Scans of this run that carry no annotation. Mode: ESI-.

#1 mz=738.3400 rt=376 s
74.0232: 20, 89.0197: 20, 113.0721: 20, 134.0419: 20, 134.0533: 20, 135.0443: 40, 135.0541: 20, 172.1048: 20, 172.1158: 20, 184.1084: 40, 184.1217: 20, 194.1267: 20, 220.0865: 20, 296.1476: 20, 296.1621: 20, 384.1816: 60, 384.1954: 40, 517.2535: 100, 736.0164: 40

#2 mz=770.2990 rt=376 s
171.0023: 33, 185.0189: 44, 428.1004: 100, 442.1012: 11, 442.1219: 55, 442.1337: 33, 499.1826: 11, 517.2408: 11, 532.0940: 11, 641.3879: 11, 641.8685: 11, 678.9313: 11, 710.1840: 11, 726.3277: 11, 738.3245: 11, 739.3367: 11

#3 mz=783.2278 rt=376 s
171.0042: 4, 185.0170: 4, 197.0232: 7, 268.9878: 4, 269.0223: 28, 380.9825: 11, 394.9867: 11, 428.1207: 11, 442.1248: 4, 466.0650: 7, 494.0785: 4, 525.9857: 4, 526.1243: 100, 527.1303: 11, 576.1365: 4, 606.9808: 4, 691.9355: 4, 770.4207: 7

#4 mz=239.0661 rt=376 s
59.0149: 100, 61.9897: 33, 85.0299: 67, 87.0107: 67, 91.0221: 33, 108.0534: 33, 125.0252: 33, 154.0582: 100, 179.0568: 33, 207.0425: 33, 223.0209: 33

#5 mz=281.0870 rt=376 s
67.0301: 2, 72.0109: 3, 74.0257: 5, 78.9579: 3, 81.0518: 3, 93.0468: 8, 104.0310: 3, 109.0357: 2, 110.0711: 5, 136.0438: 3, 136.0504: 3, 137.0388: 12, 137.0849: 2, 154.0599: 100, 161.0456: 2, 176.0386: 3, 177.0412: 2, 223.0272: 2

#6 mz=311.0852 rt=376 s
41.0068: 20, 73.0256: 20, 78.9554: 20, 78.9654: 40, 93.0441: 20, 98.0584: 20, 128.0346: 100, 129.0175: 20, 131.0476: 20, 135.0296: 20, 137.0306: 20, 148.0332: 20, 150.0213: 80, 154.0634: 100, 166.0410: 20, 168.0295: 40, 168.0787: 40, 170.0812: 20, 170.9968: 20, 175.0464: 60, 178.0410: 20, 182.0626: 20, 191.0710: 20, 193.0397: 20, 193.0592: 100, 207.0365: 20, 207.0809: 40, 217.0536: 20, 235.0733: 40, 261.0436: 40, 261.0527: 40

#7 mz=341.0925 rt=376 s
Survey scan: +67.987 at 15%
59.0117: 10, 59.0171: 3, 73.0352: 3, 78.9579: 3, 81.0404: 3, 87.0068: 3, 93.0481: 10, 95.0266: 3, 101.0219: 3, 110.0711: 3, 113.0347: 3, 128.0314: 7, 131.0444: 7, 136.0471: 3, 137.0372: 14, 145.0633: 3, 145.0954: 10, 154.0425: 3, 154.0634: 100, 161.0474: 3, 164.0390: 10, 165.0412: 3, 187.1062: 7, 193.0651: 3, 207.0365: 3, 243.1471: 3, 279.0543: 3, 311.0816: 3

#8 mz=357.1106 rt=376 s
59.0117: 32, 59.0171: 48, 72.0109: 32, 72.9968: 16, 78.9567: 32, 96.9664: 16, 98.0667: 48, 114.0544: 16, 131.0428: 16, 137.0306: 16, 154.0599: 100, 154.0773: 16, 170.0409: 16, 174.9813: 16, 180.0584: 16, 187.1100: 16, 192.9811: 16, 192.9968: 16, 213.0130: 16, 227.1570: 16, 252.0907: 16

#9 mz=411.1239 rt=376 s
78.9579: 13, 93.0427: 7, 109.0386: 3, 136.0487: 3, 137.0421: 7, 150.9780: 3, 152.9944: 100, 153.9936: 10, 154.0634: 71, 196.0540: 3, 242.0768: 7, 284.1356: 3

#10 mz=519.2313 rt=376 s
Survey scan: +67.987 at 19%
59.0117: 33, 100.0400: 33, 111.0521: 33, 114.0529: 33, 119.0341: 67, 152.9926: 100, 152.9996: 33, 154.0564: 100, 180.0603: 33, 183.0841: 67, 185.0170: 33, 185.0323: 67, 197.0192: 33, 210.1210: 67, 220.0699: 33, 254.1115: 33, 298.1459: 100, 311.0792: 67, 430.2487: 33, 475.1945: 33, 519.2240: 67

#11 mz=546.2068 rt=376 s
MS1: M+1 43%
128.0346: 100, 160.0574: 10, 185.0151: 10, 195.0793: 10, 239.0627: 10, 271.0844: 21, 289.1002: 41, 298.1386: 21, 419.1927: 10, 455.0076: 10, 519.2368: 10

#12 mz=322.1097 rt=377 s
74.0293: 14, 75.0057: 20, 78.9642: 14, 93.0400: 7, 99.0124: 7, 99.9964: 7, 111.9349: 7, 124.0405: 7, 128.0330: 7, 129.0175: 7, 131.0443: 7, 135.0279: 14, 136.0421: 14, 137.0404: 7, 145.0616: 7, 152.9978: 14, 154.0599: 100, 159.0351: 7, 167.0437: 7, 168.0714: 7, 176.0461: 7, 195.0499: 27

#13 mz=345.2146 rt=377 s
59.0117: 20, 68.0185: 20, 78.9579: 40, 84.0055: 20, 87.0094: 40, 88.0427: 20, 93.0427: 20, 98.0598: 20, 104.0310: 20, 108.0505: 20, 130.0810: 20, 135.0263: 40, 145.1039: 40, 148.0554: 20, 149.0316: 20, 152.9944: 100, 154.0651: 100, 156.0721: 20, 165.0394: 40, 171.0078: 20, 171.0685: 20, 213.0643: 20, 216.1333: 20, 227.1125: 20, 284.9818: 20, 315.1942: 20

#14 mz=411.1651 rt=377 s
78.9579: 3, 93.0468: 7, 137.0338: 3, 152.9926: 17, 153.9988: 7, 154.0581: 100, 155.0416: 3, 191.9850: 3, 242.0921: 7

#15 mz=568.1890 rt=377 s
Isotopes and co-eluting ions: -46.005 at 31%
128.0282: 26, 172.0697: 13, 242.0746: 39, 284.9818: 13, 311.0891: 100, 312.0836: 13, 314.2221: 13, 400.2036: 26, 400.2261: 13, 430.2340: 39, 430.2574: 13, 550.2217: 13

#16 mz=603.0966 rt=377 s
225.0188: 16, 242.0746: 33, 269.0177: 49, 279.0590: 16, 311.0568: 16, 311.0816: 33, 323.0129: 16, 331.0910: 16, 347.0621: 16, 481.0938: 33, 539.0789: 33, 557.0889: 16, 603.0925: 100

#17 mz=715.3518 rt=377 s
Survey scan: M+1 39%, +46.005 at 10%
153.1074: 50, 332.0889: 50, 406.2304: 50, 603.0649: 50, 603.0891: 50, 671.3080: 100, 671.3298: 100, 713.0964: 50

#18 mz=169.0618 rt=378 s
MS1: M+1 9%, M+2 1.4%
59.0160: 100, 87.0094: 100

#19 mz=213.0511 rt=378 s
42.0007: 40, 55.0271: 20, 56.0480: 20, 68.0486: 20, 74.0220: 20, 78.9579: 100, 169.0510: 20

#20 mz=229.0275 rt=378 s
41.9971: 100, 78.9604: 33, 82.9809: 67, 145.0988: 33, 149.0264: 33

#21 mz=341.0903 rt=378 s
59.0138: 2, 62.9861: 2, 71.0128: 2, 72.0062: 2, 88.0453: 2, 93.0481: 6, 98.0598: 2, 101.0247: 2, 110.0770: 4, 136.0487: 4, 137.0355: 10, 143.0412: 2, 143.0530: 2, 154.0634: 100, 155.0609: 2, 161.0527: 2, 164.0372: 2, 165.0358: 2, 168.0441: 2, 212.9802: 2, 242.0878: 2, 273.1147: 2

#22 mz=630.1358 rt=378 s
86.0266: 27, 100.0371: 13, 112.0048: 13, 143.0496: 54, 168.0368: 40, 177.0300: 13, 197.0902: 40, 204.0530: 13, 209.0023: 40, 224.1092: 40, 229.1286: 13, 229.1435: 13, 242.0812: 40, 298.1532: 27, 339.0282: 13, 342.1504: 40, 344.1651: 13, 364.1061: 13, 376.1053: 13, 376.1298: 100, 377.1169: 13, 380.0834: 13, 410.1111: 40, 450.1232: 13, 454.0818: 13, 454.1148: 40, 542.2612: 13, 552.1549: 54, 556.1043: 13, 586.1425: 27, 600.3144: 13, 630.1426: 40

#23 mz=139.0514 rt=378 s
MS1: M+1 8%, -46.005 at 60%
111.0595: 100

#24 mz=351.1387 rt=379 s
59.0160: 2, 72.0109: 2, 78.9579: 5, 84.0454: 2, 93.0468: 5, 99.0054: 2, 100.0076: 5, 110.0696: 5, 124.0013: 2, 128.0345: 2, 131.0797: 9, 136.0405: 2, 137.0322: 9, 148.0639: 2, 150.0229: 2, 154.0598: 100, 164.0462: 5, 168.0513: 2, 171.0666: 2, 171.0795: 2, 174.0846: 2, 179.0454: 2, 188.9384: 2, 191.0554: 2, 225.0293: 2, 245.0195: 5, 269.0245: 2, 289.0690: 2

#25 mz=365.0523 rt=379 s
78.9591: 25, 99.0068: 13, 131.0877: 13, 137.0371: 25, 153.0673: 13, 154.0581: 100, 155.0626: 13, 163.9832: 50, 165.9938: 63, 168.0058: 38, 168.0695: 13, 177.0299: 13, 181.9848: 13, 183.9958: 13, 184.0111: 13, 186.0505: 38, 187.0446: 25, 189.9770: 13, 191.9810: 63, 193.9916: 38, 194.0033: 25, 194.0209: 13, 204.0549: 25, 205.0416: 13, 209.9865: 13, 210.9916: 25, 211.9949: 38, 246.0125: 13, 247.0627: 13, 256.0121: 13, 271.0148: 13, 273.0380: 25, 275.0711: 13, 289.0714: 13, 319.0375: 13, 365.0477: 13

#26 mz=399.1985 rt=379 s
59.0171: 3, 87.0068: 1, 97.0272: 1, 112.0390: 3, 114.0558: 4, 124.0373: 1, 131.0491: 1, 136.0306: 1, 136.0503: 4, 141.0166: 1, 142.0195: 1, 145.1005: 1, 153.0656: 3, 154.0581: 1, 157.0637: 1, 171.0078: 1, 176.0442: 3, 179.0510: 1, 184.1045: 1, 187.0465: 11, 187.0658: 1, 187.1023: 4, 187.1100: 1, 189.0601: 3, 195.0851: 1, 205.0497: 11, 207.0809: 1, 212.1034: 4, 213.9902: 1, 219.0329: 1, 225.0989: 1, 246.0522: 1, 252.1329: 1, 349.0963: 3, 367.0990: 100, 368.1147: 4

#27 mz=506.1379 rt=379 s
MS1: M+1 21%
61.9886: 100, 62.9905: 3, 85.0272: 3, 89.0276: 7, 100.0413: 7, 101.0247: 3, 113.0212: 13, 119.0356: 3, 131.0379: 7, 143.0361: 7, 149.0487: 7, 154.0598: 7, 157.0531: 3, 157.0637: 3, 161.0437: 10, 161.0562: 3, 164.0390: 21, 171.0905: 3, 179.0567: 7, 221.0673: 3, 249.0389: 3, 256.1336: 3, 258.1141: 3, 281.0906: 3, 286.1357: 3, 331.0807: 3, 378.1572: 7, 379.1443: 3, 401.2836: 3, 405.1605: 3, 462.1659: 3, 488.7642: 3

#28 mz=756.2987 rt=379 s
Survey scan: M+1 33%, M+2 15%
61.9897: 3, 100.0329: 3, 119.0326: 3, 154.0703: 3, 160.0663: 5, 174.0234: 10, 220.0844: 3, 256.1313: 3, 314.1099: 8, 533.5371: 3, 535.1970: 100, 536.2084: 8, 559.1102: 3, 577.1147: 3, 753.9030: 5, 753.9261: 3

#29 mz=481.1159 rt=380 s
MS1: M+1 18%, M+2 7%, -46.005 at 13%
71.0176: 51, 85.0325: 34, 89.0210: 17, 113.0258: 100, 131.0347: 51, 149.0333: 17, 154.0634: 17, 157.0549: 17, 161.0349: 17, 161.0456: 34, 170.0849: 17, 300.9402: 34, 301.1548: 17, 302.9448: 17, 378.1437: 17, 378.1601: 17, 419.0633: 17, 481.1154: 34

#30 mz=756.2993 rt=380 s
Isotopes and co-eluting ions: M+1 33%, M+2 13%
113.0273: 1, 148.0452: 1, 154.0582: 1, 174.0217: 2, 220.0762: 1, 296.1162: 1, 312.0713: 1, 314.1126: 3, 315.1070: 1, 487.1846: 1, 515.0381: 1, 535.1517: 1, 535.2005: 28, 536.2054: 2, 674.0852: 1, 753.8687: 1, 756.2974: 100

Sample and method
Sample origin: Homo sapiens
Mass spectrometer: ABI Sciex 6600 TripleTOF
Preparation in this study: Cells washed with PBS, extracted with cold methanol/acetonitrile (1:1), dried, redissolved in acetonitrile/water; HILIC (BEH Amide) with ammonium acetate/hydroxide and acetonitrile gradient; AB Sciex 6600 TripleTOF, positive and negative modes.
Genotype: wild type
Material: Cultured cells
Strain: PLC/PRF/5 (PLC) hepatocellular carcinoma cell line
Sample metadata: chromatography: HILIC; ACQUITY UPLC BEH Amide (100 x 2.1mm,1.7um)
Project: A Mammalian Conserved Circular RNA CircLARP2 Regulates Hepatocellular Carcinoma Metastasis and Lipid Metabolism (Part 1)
